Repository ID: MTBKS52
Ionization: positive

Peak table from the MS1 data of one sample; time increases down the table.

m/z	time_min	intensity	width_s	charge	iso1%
100.013	13.84	2.0e1	4	-	-
153.972	13.84	1.7e1	6	-	-
608.592	13.84	1.3e1	4	-	-
723.551	13.84	4.1e0	3	-	-
101.071	13.86	3.5e1	5	-	-
102.030	13.86	9.1e0	10	-	-
619.477	13.86	8.3e0	4	-	-
112.963	13.86	5.1e0	4	-	-
224.995	13.87	3.7e1	13	-	-
145.956	13.87	3.1e1	13	-	-
566.582	13.87	1.9e1	8	-	-
143.015	13.87	8.5e0	4	-	-
110.021	13.88	5.2e1	16	-	-
584.611	13.88	5.1e0	4	-	-
139.994	13.90	5.2e1	4	-	-
113.527	13.90	8.1e0	6	-	-
637.637	13.90	7.1e0	4	-	-
487.369	13.91	2.2e1	5	-	-
453.398	13.91	1.4e1	6	-	-
114.017	13.91	9.6e0	3	-	-
101.094	13.91	8.2e0	6	-	-
154.972	13.92	5.2e1	5	-	-
111.522	13.93	8.5e1	14	-	-
112.523	13.93	4.9e1	7	-	-
144.984	13.93	2.3e1	4	-	-
101.070	13.94	3.5e1	9	-	-
293.902	13.94	8.1e0	5	-	-
188.988	13.94	1.4e1	6	-	-
510.521	13.94	1.3e1	6	-	-
454.418	13.96	1.2e1	5	-	-
610.583	13.96	1.2e1	5	-	-
488.342	13.96	6.8e0	5	-	-
165.984	13.97	2.0e1	7	-	-
114.009	13.97	1.3e1	6	-	-
143.964	13.98	8.0e1	16	-	-
141.003	13.99	5.0e1	5	-	-
514.516	13.99	9.1e0	5	-	-
125.958	13.99	6.9e0	7	-	-
140.998	14.03	4.8e1	5	-	-
426.400	14.03	1.1e1	4	-	-
